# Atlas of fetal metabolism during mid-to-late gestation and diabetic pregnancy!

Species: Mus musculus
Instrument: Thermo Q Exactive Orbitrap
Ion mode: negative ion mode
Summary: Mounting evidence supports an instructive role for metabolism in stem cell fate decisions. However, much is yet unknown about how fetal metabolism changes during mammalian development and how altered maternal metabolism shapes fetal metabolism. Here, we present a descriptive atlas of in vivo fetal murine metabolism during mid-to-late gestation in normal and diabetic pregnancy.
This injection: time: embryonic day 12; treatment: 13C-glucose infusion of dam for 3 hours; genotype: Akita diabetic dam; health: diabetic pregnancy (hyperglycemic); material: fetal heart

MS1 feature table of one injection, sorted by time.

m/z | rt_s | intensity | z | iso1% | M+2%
184.9877 | 264 | 3.4e4 | - | - | -
359.1237 | 264 | 2.9e4 | - | - | -
235.1202 | 264 | 2.4e4 | - | - | -
110.0345 | 264 | 2.3e4 | - | - | -
250.1441 | 264 | 1.6e4 | - | - | -
194.9388 | 264 | 1.5e4 | - | - | -
162.0216 | 267 | 2.2e5 | 1 | 7 | -
172.0602 | 267 | 1.4e5 | 1 | 11 | -
135.0298 | 267 | 1.2e5 | - | - | -
171.0034 | 267 | 5.2e4 | - | - | -
126.0294 | 267 | 4.4e4 | - | - | -
156.0652 | 267 | 4.3e4 | - | - | -
291.9954 | 267 | 4.0e4 | - | - | -
149.0545 | 267 | 3.9e4 | - | - | -
125.0229 | 267 | 3.7e4 | - | - | -
382.0524 | 267 | 3.3e4 | - | - | -
231.1228 | 267 | 3.0e4 | - | - | -
173.9563 | 267 | 2.7e4 | - | - | -
175.0235 | 267 | 2.4e4 | - | - | -
217.0344 | 267 | 2.1e4 | - | - | -
192.9970 | 267 | 2.1e4 | - | - | -
239.0916 | 267 | 2.0e4 | - | - | -
94.9911 | 267 | 1.9e4 | - | - | -
197.9567 | 267 | 1.8e4 | - | - | -
160.9480 | 267 | 1.7e4 | - | - | -
169.0240 | 267 | 1.6e4 | - | - | -
185.1170 | 267 | 1.6e4 | - | - | -
155.0448 | 267 | 1.5e4 | - | - | -
172.9566 | 270 | 2.1e5 | - | - | -
226.0823 | 270 | 1.3e5 | - | - | -
288.9851 | 270 | 1.1e5 | - | - | -
155.0335 | 270 | 1.0e5 | - | - | -
182.9878 | 270 | 9.6e4 | - | - | -
304.0516 | 270 | 5.1e4 | - | - | -
243.1229 | 270 | 5.0e4 | - | - | -
193.0705 | 270 | 4.9e4 | - | - | -
343.0622 | 270 | 3.8e4 | - | - | -
213.1121 | 270 | 3.7e4 | - | - | -
159.0285 | 270 | 3.5e4 | - | - | -
158.0446 | 270 | 2.1e4 | - | - | -
